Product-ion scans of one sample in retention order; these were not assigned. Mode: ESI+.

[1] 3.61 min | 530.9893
m/z (Th),I
133.0845,100.00
177.1120,35.45
219.1178,14.72
221.1392,12.37
243.1222,11.71
261.1292,22.41
265.1607,15.38
283.1751,19.40
327.1986,22.41
342.1805,13.71
371.2288,22.41
372.2275,12.37
415.2484,16.72
437.2327,28.10
479.2486,15.05
481.2634,36.79
482.2651,16.72
518.3040,13.05
523.6332,28.76
523.9694,21.74
524.2940,16.72
525.2987,48.17
525.6417,30.10
525.9790,45.14
526.3144,13.71
528.2844,12.37
529.3180,12.71
530.9820,78.91

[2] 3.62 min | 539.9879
m/z (Th),I
133.0846,60.95
175.0945,7.88
177.1113,24.04
195.1196,11.19
199.1193,8.35
221.1360,16.29
239.1468,13.51
283.1730,13.51
327.1989,20.79
371.2263,14.31
387.2209,7.09
415.2535,13.18
459.2766,13.44
460.2798,8.08
503.3002,7.88
525.6437,8.08
530.9843,6.16
531.3192,8.02
531.6559,8.14
532.6346,12.51
532.9748,7.15
536.3199,7.48
536.6620,14.17
536.9995,14.24
537.3336,11.92
537.9592,6.82
538.3087,24.43
539.9841,100.00

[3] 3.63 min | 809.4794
m/z (Th),I
119.0458,10.09
123.0795,10.76
131.0699,11.43
133.0853,34.09
155.0696,8.30
175.0930,7.17
175.1159,8.52
261.1477,9.64
265.1638,8.74
371.2219,7.85
375.1968,11.21
387.1473,9.87
391.2024,7.85
393.1990,7.40
437.2247,9.64
463.2642,12.11
481.2544,10.54
507.2736,10.76
613.3360,12.11
755.0544,7.40
798.4563,14.57
798.9605,9.64
805.4896,11.43
805.9889,15.47
806.4476,10.09
806.9665,100.00
807.4633,74.66
807.9649,48.21

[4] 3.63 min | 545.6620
m/z (Th),I
131.0700,8.48
133.0844,26.15
137.0569,9.36
177.1116,22.62
195.1169,7.78
221.1390,9.89
243.1262,7.78
261.1245,11.66
283.1757,11.83
307.1759,9.19
371.2277,10.78
437.2395,16.96
459.2741,9.19
481.2609,9.19
525.2844,13.43
526.2897,7.78
531.3197,8.83
531.6561,8.13
532.9688,8.48
537.3271,7.95
538.3121,40.45
538.6451,32.15
538.9752,19.97
539.9779,38.16
540.3223,26.86
540.6506,12.01
543.9818,23.67
545.6558,100.00

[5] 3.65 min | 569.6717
m/z (Th),I
133.0841,33.54
177.1102,19.51
221.1332,8.73
265.1625,11.23
283.1780,9.05
327.1974,11.08
349.1792,12.17
354.2184,8.42
371.2231,8.89
393.2084,13.42
415.2499,15.44
437.2366,9.83
481.2574,9.52
525.2822,12.95
560.3293,19.03
560.6711,26.05
560.9970,13.42
561.3384,9.83
561.9836,37.28
562.3206,24.80
562.6484,17.47
566.0076,45.56
566.3448,56.15
566.6783,17.94
567.0192,10.14
567.3101,23.86
567.6584,100.00
567.9962,80.32

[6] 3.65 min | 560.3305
m/z (Th),I
99.0420,11.42
133.0856,44.41
177.1101,23.32
221.1358,12.91
249.1093,11.42
261.1302,15.13
283.1756,11.42
337.1034,29.28
349.1839,12.91
393.2133,17.62
415.2604,20.35
437.2340,29.79
459.2815,15.64
481.2623,32.02
525.2822,55.32
547.3138,21.34
547.6465,11.91
551.6631,16.62
552.6284,17.62
552.9856,52.37
553.3198,39.71
554.6521,33.99
554.9888,44.92
555.3148,20.11
555.6486,14.39
558.3091,12.91
558.6638,44.92
560.3293,100.00

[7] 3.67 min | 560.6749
m/z (Th),I
133.0843,40.07
177.1088,31.03
327.1974,16.81
349.1877,28.45
371.2223,19.39
393.2168,25.42
415.2638,17.68
459.2840,18.10
460.2837,19.83
467.9333,18.10
481.2594,28.45
486.2847,18.10
505.3109,21.11
520.3378,18.54
525.2901,20.25
546.3277,18.96
546.6667,18.10
547.3227,31.46
547.6504,30.17
548.3483,17.24
552.9922,20.25
553.3226,36.20
554.6538,39.23
554.9904,54.75
555.3288,19.39
555.6673,17.68
558.3013,27.58
560.6697,100.00

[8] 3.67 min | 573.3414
m/z (Th),I
133.0847,79.59
177.1095,19.03
221.1381,29.76
349.1813,35.64
393.2031,50.54
437.2325,25.61
459.2845,21.45
481.2606,35.30
525.2909,32.52
560.3380,26.29
560.6666,23.18
561.9853,28.03
562.3232,26.29
562.9899,24.91
566.0118,50.88
566.3425,45.68
566.6883,28.03
567.6588,100.00
568.0002,67.82
568.3253,32.86
568.6592,43.26
569.3193,59.18
569.6565,64.70
569.9996,91.70
570.3271,20.07
570.6732,40.82
571.6879,44.63
573.3354,78.56

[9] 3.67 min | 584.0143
m/z (Th),I
133.0851,100.00
177.1113,31.27
221.1366,15.64
239.1492,19.14
331.1701,14.55
371.2265,20.48
393.2086,18.32
415.2554,18.32
419.2211,18.32
437.2391,15.64
459.2772,14.28
481.2620,38.55
525.2831,18.05
569.3185,23.99
570.0018,14.55
575.0142,31.01
575.3477,23.45
575.6772,16.44
576.6663,15.64
576.9938,31.01
577.3406,14.55
577.6545,12.40
580.6840,52.83
581.0174,29.37
581.3560,37.74
581.6913,23.99
581.9769,25.61
582.3381,64.40

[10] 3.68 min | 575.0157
m/z (Th),I
113.0586,17.23
133.0856,33.63
155.0722,18.49
177.1107,47.49
178.1110,19.34
195.1219,15.55
210.1069,18.91
239.1502,14.71
371.2350,23.53
388.2478,16.38
392.8958,23.95
415.2443,20.59
437.2378,22.69
459.2757,28.16
481.2641,24.80
525.2857,28.59
547.3405,20.17
560.3356,34.87
562.3185,15.13
567.6715,49.16
567.9960,16.38
568.2022,14.71
568.3320,32.77
569.3229,45.82
569.6664,59.25
570.0034,30.69
573.3427,40.34
575.0080,100.00

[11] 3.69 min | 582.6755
m/z (Th),I
111.0432,30.73
133.0849,100.00
134.0893,30.12
155.0690,39.76
177.1106,77.72
195.1218,27.11
221.1358,39.17
283.1751,57.85
327.1942,40.38
371.2263,24.10
387.2244,31.33
393.2150,24.71
415.2512,37.37
437.2346,27.72
481.2576,36.75
503.3102,48.20
525.2864,59.65
569.3280,29.52
569.6679,26.51
575.0145,41.56
575.6789,24.10
576.0142,37.96
576.6632,39.17
576.9969,46.40
580.3292,32.53
580.6832,98.20
581.0214,86.16
582.6729,74.74

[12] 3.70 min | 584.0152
m/z (Th),I
113.0587,9.60
133.0857,39.65
177.1094,25.10
195.1202,7.96
221.1390,10.83
239.1502,15.22
267.1619,8.91
283.1729,11.11
287.1458,8.23
327.2010,13.44
371.2271,13.99
375.2032,8.09
415.2538,14.54
419.2223,8.09
459.2811,8.23
481.2638,12.75
503.3036,18.94
547.3303,9.33
569.3160,8.64
575.0136,13.03
575.3489,11.66
575.6757,7.82
576.9995,11.52
580.6907,15.91
581.0208,12.90
581.3578,13.30
582.3332,34.03
584.0093,100.00

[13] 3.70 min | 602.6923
m/z (Th),I
133.0853,32.28
177.1108,20.47
261.1288,13.92
349.1803,21.79
393.2122,14.44
437.2284,29.66
481.2576,16.02
483.2605,12.87
525.2874,24.94
549.2864,12.60
569.3173,18.64
590.0237,21.79
590.3585,16.54
591.3386,16.02
592.0016,15.22
595.3615,37.52
595.6995,30.71
596.3738,18.12
596.6620,23.36
597.0125,43.31
597.3493,46.19
598.0143,14.97
598.6593,16.02
599.0098,37.79
599.3350,28.61
600.0282,13.39
601.0336,45.68
602.6877,100.00

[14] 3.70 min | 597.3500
m/z (Th),I
133.0852,58.15
177.1093,20.06
195.1195,15.99
327.1987,14.83
334.2134,9.59
371.2224,25.59
415.2584,10.75
417.1591,10.17
437.2326,11.33
446.2603,12.21
459.2837,10.75
460.2876,10.17
503.3016,12.79
525.2859,21.51
547.3315,12.50
582.6714,12.79
584.0067,10.47
589.6865,25.59
590.0147,26.17
590.3527,24.13
591.3414,19.19
591.6696,23.55
592.0037,13.66
592.3519,9.88
594.9685,11.33
595.3565,100.00
595.6992,55.22
597.3480,75.59

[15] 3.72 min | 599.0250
m/z (Th),I
131.0707,7.89
133.0862,25.68
134.0844,6.97
177.1102,14.49
221.1352,7.15
281.1767,6.60
327.2055,12.48
438.2415,6.60
459.2803,11.38
463.2630,6.79
481.2678,10.64
503.3045,7.15
504.3022,6.79
540.3178,6.60
569.3212,13.39
584.3394,6.42
590.3618,6.42
591.3286,7.53
591.6786,7.15
592.0017,8.81
595.3553,14.87
595.6987,14.87
596.0266,10.09
596.2866,9.36
596.3606,10.83
597.0121,23.12
597.3524,31.57
599.0223,100.00

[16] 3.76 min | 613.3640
m/z (Th),I
102.0674,9.52
133.0838,20.07
165.0550,9.52
177.1125,14.62
222.1388,10.55
225.0761,11.57
243.1488,10.21
289.1906,10.55
327.2022,10.21
407.9188,10.21
415.2390,9.19
437.2407,9.86
454.4666,9.52
459.2715,14.28
481.2663,13.94
503.1497,11.22
519.2917,10.21
587.3187,14.62
598.6849,9.86
606.0126,11.90
607.3915,11.57
607.5336,9.52
608.8428,9.86
611.0754,15.65
611.3287,12.93
611.3753,14.62
611.6871,13.61
613.3580,100.00

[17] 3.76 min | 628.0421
m/z (Th),I
125.0584,14.82
131.0478,13.71
133.0858,45.56
149.0603,14.82
181.0451,30.00
181.0826,21.48
191.0679,29.64
195.1289,16.30
209.0797,100.00
210.0819,19.63
305.1518,13.71
309.1916,14.44
327.1947,14.07
371.2350,14.44
415.2557,20.74
417.1532,49.27
418.1560,13.71
525.2900,15.55
569.3141,23.71
613.3458,15.19
616.3434,15.55
620.8964,14.07
624.3403,14.44
625.0425,26.29
625.3213,15.19
625.3796,21.11
626.0458,14.44
626.3610,45.92

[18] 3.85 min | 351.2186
m/z (Th),I
109.0292,55.83
130.9204,46.52
145.1001,53.48
159.1171,44.17
191.1100,65.10
205.1251,55.83
212.9433,44.17
215.0927,72.11
215.1365,48.84
219.1325,46.52
233.1460,55.83
251.1300,37.22
256.1557,58.14
313.2397,46.52
335.2184,53.48
336.9049,48.84
340.0506,44.17
341.6914,48.84
349.1613,32.55
349.1933,100.00

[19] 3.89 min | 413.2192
m/z (Th),I
109.0624,8.95
119.0870,7.46
122.0340,8.21
131.0479,8.95
133.1019,7.46
161.0112,8.95
163.1108,7.46
167.0728,7.84
176.0627,8.21
179.0750,7.09
181.0492,10.45
188.0496,8.21
191.0721,7.09
201.0988,11.19
205.0682,7.09
210.0952,7.84
217.0835,13.43
221.1121,7.84
223.1237,8.21
225.1119,8.21
261.1071,7.46
265.1753,7.46
282.0974,7.46
295.0181,7.46
335.2393,9.70
411.1635,13.43
411.1952,13.43
413.2137,100.00

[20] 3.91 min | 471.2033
m/z (Th),I
110.0718,4.90
111.0439,8.47
115.0529,8.02
118.0436,4.90
123.0774,5.12
133.0714,6.01
143.1050,4.90
162.0642,12.25
182.0754,4.90
193.0939,4.90
194.0707,5.12
207.0828,13.59
207.1033,6.68
233.0748,8.02
253.0929,5.12
255.0981,5.35
261.1108,12.25
262.1164,7.79
277.1228,8.02
308.9268,6.01
309.1471,100.00
310.1500,24.72
311.1493,5.35
335.1959,8.02
344.1879,5.79
428.0504,5.12
433.2613,5.12
455.1497,6.01

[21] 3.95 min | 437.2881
m/z (Th),I
122.1041,5.64
139.9919,6.23
147.0583,5.64
153.0934,5.64
194.1256,5.94
203.0882,6.53
221.0760,7.42
227.1250,10.09
243.0799,5.64
257.1332,7.12
271.2178,6.82
303.0557,5.94
320.1989,7.12
321.1666,6.23
336.1750,5.94
346.2003,5.94
361.1882,5.94
363.1897,7.12
367.2375,6.53
394.1272,8.01
394.2851,7.42
415.1984,6.23
417.2770,5.94
419.2519,6.23
435.1948,10.98
435.2315,19.58
435.2681,30.27
437.2846,100.00

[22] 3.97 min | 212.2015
m/z (Th),I
101.0571,11.99
103.0537,6.81
105.0338,11.99
111.0418,5.72
113.0600,6.27
122.0692,5.72
133.1005,9.27
135.1151,3.81
137.0904,5.18
137.1299,7.09
147.0658,6.81
149.0577,10.08
149.1344,6.54
153.0961,5.99
169.1250,6.27
175.1065,5.72
175.1486,6.27
176.1367,6.54
179.1042,5.45
193.0832,5.18
195.1384,5.45
212.2006,100.00

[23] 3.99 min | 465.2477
m/z (Th),I
100.1142,7.71
108.9713,6.23
110.0698,6.53
132.0856,5.94
198.0041,6.53
199.1360,6.23
207.1378,5.94
219.1387,7.12
225.1074,6.82
226.1186,6.82
227.1248,100.00
228.1249,13.06
228.1479,8.01
241.1039,6.82
249.1093,6.53
252.1259,10.68
261.1087,59.33
272.0968,10.68
295.0971,6.53
302.1366,6.82
311.0483,7.42
338.0815,5.94
347.2268,6.53
365.1992,5.94
415.1794,7.42
445.2242,5.94
463.2646,12.76
465.2529,10.98

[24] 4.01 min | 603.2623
m/z (Th),I
105.0677,14.23
110.0699,9.75
119.0857,10.57
149.1007,9.35
179.0035,10.57
181.1218,9.35
205.1196,9.35
213.0830,9.35
228.0962,10.57
236.1441,9.35
261.1071,23.17
266.1707,12.19
277.1775,9.35
291.1895,10.57
307.1023,11.38
307.1859,10.57
349.1784,9.75
359.9713,9.75
365.1345,100.00
366.1387,34.55
367.1342,17.48
368.1346,14.23
368.2071,14.64
388.1380,14.64
401.1935,9.75
405.2377,10.16
473.7579,9.75
564.1886,13.82

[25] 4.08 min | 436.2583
m/z (Th),I
107.0854,6.12
113.0579,5.54
121.0652,6.99
125.0956,16.61
157.0798,11.08
179.0644,6.99
200.1414,5.83
209.0505,11.66
213.1095,23.90
227.1251,40.23
231.1217,18.95
240.8907,6.99
241.1469,6.41
245.1352,33.23
246.1369,6.71
251.1277,7.87
258.0974,5.83
279.0205,6.71
301.0935,6.71
332.1487,5.83
339.2190,6.71
381.2608,5.83
383.2019,26.54
401.2151,100.00
402.2187,26.54
403.2168,6.12
404.2131,6.41
433.2541,7.58

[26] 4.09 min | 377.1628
m/z (Th),I
99.0428,7.48
102.0490,9.06
125.0571,8.66
147.0633,8.27
153.0887,9.06
177.0376,8.66
185.0977,7.87
197.0901,10.24
223.1297,9.45
228.1289,8.27
237.1622,8.27
239.1596,7.87
258.1006,100.00
259.1109,10.24
261.2113,7.87
277.0723,8.27
295.0893,14.56
298.1442,7.87
301.2315,9.06
314.1025,8.27
334.0428,9.84
334.2209,7.87
345.1807,8.27
348.1718,7.87
357.2261,11.02
359.2199,7.87
360.0575,7.87
375.1784,11.42

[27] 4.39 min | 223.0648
m/z (Th),I
103.0011,25.51
109.0997,23.47
117.0713,26.54
122.8567,22.45
130.0528,27.54
135.0794,48.97
141.0218,24.49
152.0198,22.45
153.0025,22.45
160.9581,32.64
163.1092,24.49
163.9711,25.51
164.9792,26.54
169.0364,22.45
176.9829,28.56
187.1427,25.51
189.1334,23.47
190.9990,33.67
193.1022,24.49
197.1458,24.49
199.0630,26.54
207.0301,88.77
207.1431,25.51
208.0325,42.85
209.0098,79.59
212.0853,23.47
221.1471,41.85
223.0618,100.00

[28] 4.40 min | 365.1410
m/z (Th),I
103.0516,57.57
105.0369,75.72
105.0756,63.64
127.0794,69.65
145.0904,69.65
165.0856,57.57
171.0960,60.58
173.0942,78.79
177.1141,57.57
197.1151,60.58
202.1601,60.58
215.1305,66.65
245.1489,63.64
249.2124,96.94
251.0455,57.57
253.0499,63.64
275.1745,57.57
277.1371,66.65
308.2663,57.57
326.0997,66.65
345.1804,100.00
349.1936,54.54
363.1497,66.65
363.1793,93.93
363.2183,51.50

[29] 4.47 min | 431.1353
m/z (Th),I
123.1124,6.74
125.0636,6.46
145.0616,6.46
165.1341,7.03
173.0654,7.59
227.1237,8.99
228.1376,6.46
235.0631,7.03
236.1495,7.03
237.1037,6.46
253.1257,6.74
263.1264,7.03
287.0545,23.88
301.0733,7.59
318.1496,6.46
325.0300,13.49
329.0704,10.39
337.1492,6.46
339.0436,11.52
341.0614,9.27
357.0682,8.99
378.2672,8.15
401.0785,7.59
411.2466,8.15
413.1351,6.74
428.2430,8.71
429.2498,19.10
431.1324,100.00

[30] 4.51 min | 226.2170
m/z (Th),I
99.0408,8.25
104.9596,7.17
109.0998,15.42
111.0460,9.68
119.0849,7.17
119.9695,8.60
127.0728,7.17
127.1121,14.33
133.0994,7.89
135.1189,8.60
139.1090,9.32
145.9311,12.19
147.1188,6.81
149.0564,7.17
153.0863,7.89
161.9637,8.25
166.0758,7.17
186.9579,8.60
197.1878,7.17
207.1326,6.45
208.0412,9.32
209.1502,24.38
224.0900,7.53
226.2146,100.00

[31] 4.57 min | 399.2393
m/z (Th),I
119.0502,25.54
122.0428,24.46
138.0628,25.54
163.0358,24.46
171.1060,28.74
184.0767,23.40
189.0735,23.40
209.0563,36.18
211.1309,42.55
227.1249,54.25
245.0434,28.74
249.1468,28.74
255.0656,31.91
266.0892,23.40
269.0506,27.66
283.0634,23.40
284.0675,36.18
286.0752,25.54
311.0901,24.46
326.0498,23.40
330.0721,24.46
342.0776,24.46
343.2980,39.36
357.0611,30.86
365.2371,36.18
393.2128,26.59
397.2255,23.40
399.2366,100.00

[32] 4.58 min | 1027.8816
m/z (Th),I
240.2311,100.00
241.2335,20.53
343.2946,11.11
685.5829,47.07
686.5855,21.59
687.5824,5.77

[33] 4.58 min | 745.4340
m/z (Th),I
105.0716,6.90
120.0653,6.14
165.0984,6.90
177.0878,6.90
212.1260,6.14
240.2304,100.00
241.2348,7.16
255.1449,6.40
273.1534,6.14
307.2678,8.95
343.2922,30.69
344.2988,21.23
345.3062,6.14
352.2159,7.42
365.2755,28.64
366.2882,6.14
368.2255,6.40
373.7206,6.65
473.2422,6.40
473.2724,8.18
508.6590,8.18
536.0660,7.42
561.3199,6.40
573.9052,6.90
590.3776,7.93
622.6217,7.16
707.5560,7.16
718.7297,7.16

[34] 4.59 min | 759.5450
m/z (Th),I
107.0474,7.51
109.1040,7.51
111.0857,6.91
117.0692,10.51
129.0685,8.11
165.0703,7.21
170.0760,7.21
196.0977,6.60
198.0626,6.91
201.1242,10.51
217.1504,6.60
223.1237,6.60
224.1554,6.91
225.1507,6.60
240.2315,100.00
241.2342,27.32
307.2695,7.21
318.1783,7.21
343.2953,85.30
344.2947,14.71
362.7560,6.60
365.2757,48.34
366.2761,9.31
449.6604,6.91
450.2888,6.91
551.7378,7.51
609.3090,6.91
725.4399,7.21

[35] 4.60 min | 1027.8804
m/z (Th),I
97.0661,4.06
151.0781,4.88
153.0903,5.53
163.1169,4.39
240.2301,100.00
241.2332,13.01
247.1202,5.69
272.1553,4.23
299.1678,4.06
343.2952,18.05
344.2972,7.64
360.2055,4.06
365.2763,7.64
366.2915,5.69
417.9785,4.23
551.3173,4.06
685.5841,61.28
686.5851,22.44
687.5850,7.64
689.5822,5.20

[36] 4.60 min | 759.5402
m/z (Th),I
125.0566,6.15
131.0866,6.68
151.0414,6.15
159.1138,6.15
171.1250,8.29
181.0946,7.22
183.0771,6.68
215.0780,5.88
225.1476,6.15
240.2309,100.00
241.2314,16.31
256.1493,6.95
267.1537,7.75
307.2815,9.89
343.2923,45.19
344.2981,14.98
350.2185,6.15
353.2089,6.15
365.2755,42.24
366.2766,6.15
449.9343,6.41
455.3061,6.95
545.3024,6.41
549.6287,6.15
591.8273,6.15
672.0278,6.95
713.6800,7.49
723.7003,6.15

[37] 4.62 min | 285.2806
m/z (Th),I
103.0739,9.45
106.0857,16.53
109.0998,10.76
119.0436,6.30
125.0926,6.82
127.9933,6.56
135.1130,8.40
155.1100,5.78
159.1372,5.25
163.1094,4.99
167.1099,6.82
168.0365,6.56
173.9639,6.56
179.0990,5.51
188.1227,7.88
228.0448,5.25
229.1841,7.88
240.2306,100.00
241.2299,17.32
243.2216,5.51
244.2366,4.99
249.1059,5.25
249.1801,7.61
259.1300,4.99
265.2563,6.82
267.1832,5.25
267.2677,5.25
283.1505,8.13

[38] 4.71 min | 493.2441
m/z (Th),I
109.0979,5.25
111.0796,4.75
123.1172,6.50
125.1039,5.00
135.0777,4.75
141.0717,6.00
143.1027,5.50
160.9837,4.75
167.1076,5.75
189.1174,6.50
193.0087,6.00
207.1407,5.25
209.1140,5.50
209.1462,5.25
222.0829,5.00
239.1230,4.75
283.1775,5.00
291.1962,5.00
297.1636,5.00
305.1750,5.50
307.1893,6.75
315.2703,5.75
335.2035,5.50
395.1870,6.50
449.1681,6.75
477.2365,5.00
491.2563,7.75
493.2431,100.00

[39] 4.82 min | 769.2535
m/z (Th),I
129.0820,4.19
267.8204,4.03
316.1776,4.03
317.2024,6.20
335.2182,100.00
336.2238,17.83
337.1023,39.84
338.1069,18.91
341.2101,4.50
369.8945,4.19
389.2290,4.19
406.2661,4.81
425.0868,9.30
438.5075,4.34
455.1314,33.33
456.1291,8.68
457.1275,5.12
507.7132,4.96
546.9706,4.81
558.5817,4.81
586.2014,4.34
616.3618,4.03

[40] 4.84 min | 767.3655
m/z (Th),I
93.0721,7.85
109.0604,7.85
130.0778,7.85
131.0797,8.53
145.1097,8.53
159.1121,8.19
160.0867,9.22
198.1074,8.19
205.1251,9.56
259.1492,8.19
306.1826,7.85
317.2180,12.29
335.2172,100.00
336.2202,27.29
337.1038,39.60
337.2344,11.94
389.2291,8.19
397.2720,7.85
425.0807,19.80
442.2418,8.19
455.1299,43.33
456.1281,9.22
503.2881,9.90
505.3062,9.56
527.7484,8.87
664.9039,8.19
701.4588,8.87
765.4334,9.56

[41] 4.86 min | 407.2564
m/z (Th),I
91.0492,4.02
93.0442,4.23
107.0846,4.44
109.0688,5.50
115.0730,4.44
121.0390,12.68
125.0994,4.86
135.0450,5.08
147.1165,5.08
149.0884,4.02
159.1022,4.02
217.1711,4.23
225.1539,4.02
250.1427,4.02
251.2035,4.02
252.1623,4.23
261.0990,4.65
277.1541,4.44
280.1709,4.44
307.1425,5.50
331.2581,4.02
368.1991,4.44
372.2810,4.02
389.2428,26.00
390.2505,7.40
399.6614,4.86
405.2596,4.65
407.2520,100.00

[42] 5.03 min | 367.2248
m/z (Th),I
95.0881,7.62
99.0803,6.62
103.0515,6.29
105.0756,7.29
111.0102,7.62
119.0847,9.27
130.0482,6.95
147.1114,6.95
152.9484,6.29
167.0995,6.95
183.1013,6.95
194.1369,7.29
195.1021,8.28
203.1196,7.95
235.0815,6.62
239.1716,6.62
267.2544,8.61
303.2082,6.62
311.7247,7.62
323.1480,7.95
333.2254,7.62
344.1753,8.28
348.2465,14.23
349.2679,6.62
365.1343,100.00
365.1941,7.29
365.2380,7.62
367.2250,13.57

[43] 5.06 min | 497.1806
m/z (Th),I
119.0850,5.52
120.0742,6.35
127.0751,5.52
130.0757,5.80
149.0568,6.08
169.0639,6.08
175.0777,6.90
185.1141,5.25
234.9691,6.35
251.1966,4.42
252.0898,5.52
254.9546,7.18
277.1810,5.80
295.2048,5.25
297.2114,5.80
329.2061,6.08
333.1244,5.25
336.1175,5.25
380.2136,5.25
407.2249,5.25
452.1264,6.08
459.2522,6.35
459.3286,4.42
460.2455,5.25
461.2940,4.42
480.2447,5.52
495.3096,5.52
497.1755,100.00

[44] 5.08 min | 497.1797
m/z (Th),I
109.0667,8.36
131.0866,9.00
135.0900,8.36
143.0883,6.11
163.1069,6.11
175.1491,8.04
184.9869,7.40
195.1273,6.11
209.1160,10.93
246.1370,6.43
261.1150,7.71
270.1521,7.71
277.1666,7.07
283.1672,8.36
293.1431,6.43
303.1214,6.11
308.2144,6.11
310.2141,7.40
338.2275,6.11
351.1927,7.40
353.2355,6.75
384.6614,7.07
397.2326,6.75
401.2846,7.40
419.2604,7.07
440.1915,7.40
463.2681,6.43
497.1771,100.00

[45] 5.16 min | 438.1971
m/z (Th),I
121.0355,17.85
167.0147,8.48
167.0790,9.37
173.1309,9.82
173.1518,9.37
218.1652,8.48
232.1339,8.48
253.1416,10.71
261.0376,11.16
263.0555,9.37
275.1647,8.48
282.1641,11.16
297.1664,9.37
299.1885,10.71
316.0573,9.82
338.2984,13.39
399.2516,8.93
406.2659,10.71
417.2586,16.51
417.3568,8.48
418.2665,9.37
435.2856,29.00
436.2873,33.93
438.1949,100.00

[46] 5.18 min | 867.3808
m/z (Th),I
268.2528,4.32
415.2136,4.65
437.1921,5.48
438.1944,7.64
453.1658,100.00
454.1679,30.22
455.1682,13.78
456.1697,8.14
682.2922,4.32

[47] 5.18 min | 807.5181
m/z (Th),I
126.0542,6.24
147.0828,4.72
164.0806,4.39
169.1075,4.05
261.0632,4.39
268.2612,13.83
290.2388,6.41
315.2025,4.05
334.2024,4.21
335.3048,13.16
336.3060,10.12
381.2720,4.05
390.2233,6.07
393.3062,100.00
394.3071,24.28
395.2334,4.05
395.3024,4.39
415.2140,4.21
434.1840,4.21
437.1881,15.17
790.4282,4.05

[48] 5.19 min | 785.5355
m/z (Th),I
268.2623,80.47
269.2664,11.86
371.3251,100.00
372.3293,24.95

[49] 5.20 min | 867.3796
m/z (Th),I
107.0865,8.33
119.0851,7.54
129.0684,9.12
173.0942,8.33
184.0738,7.93
238.1427,8.73
282.1340,9.52
324.2176,7.93
329.3065,8.73
351.1567,9.52
371.3274,8.73
435.2742,7.93
438.1984,13.89
451.2846,11.51
453.1653,100.00
453.3270,7.93
454.1663,52.39
455.1679,20.24
457.1974,9.12
478.7506,11.11
492.8033,9.92
508.3359,7.93
555.3204,10.71
564.2438,9.12
580.8365,9.52
596.1543,11.11
613.3195,7.93
852.4772,7.93

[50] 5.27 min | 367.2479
m/z (Th),I
96.0874,7.14
105.0687,6.07
173.0996,8.57
177.1275,7.14
194.0180,6.79
210.1126,6.79
229.1961,8.93
247.1705,7.14
268.2645,6.79
269.0551,6.79
271.2118,6.79
275.1935,10.36
306.1235,7.86
311.2408,9.28
323.1253,5.36
348.2422,7.50
365.1343,100.00
365.1942,8.93
365.2307,11.07

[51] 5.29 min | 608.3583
m/z (Th),I
117.0929,10.53
121.1046,7.02
148.9500,9.12
187.0831,8.07
226.2290,8.07
247.0799,7.02
259.1461,7.72
265.0524,8.42
266.2124,11.93
267.1962,8.77
273.1437,7.37
285.0908,9.12
288.1821,7.72
299.1647,7.37
300.1559,8.07
350.1407,7.72
364.0924,8.07
365.1339,100.00
366.1389,31.93
368.2154,8.07
397.1849,8.77
405.2691,8.77
411.2184,10.53
456.2658,9.12
469.3277,7.37
470.2800,7.37
556.4368,8.42
606.3612,11.93

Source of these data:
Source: Homo sapiens
MS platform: maXis
Study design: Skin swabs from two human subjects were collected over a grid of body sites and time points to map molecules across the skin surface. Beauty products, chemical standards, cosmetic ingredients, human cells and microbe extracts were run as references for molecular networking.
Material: skin swab
Project: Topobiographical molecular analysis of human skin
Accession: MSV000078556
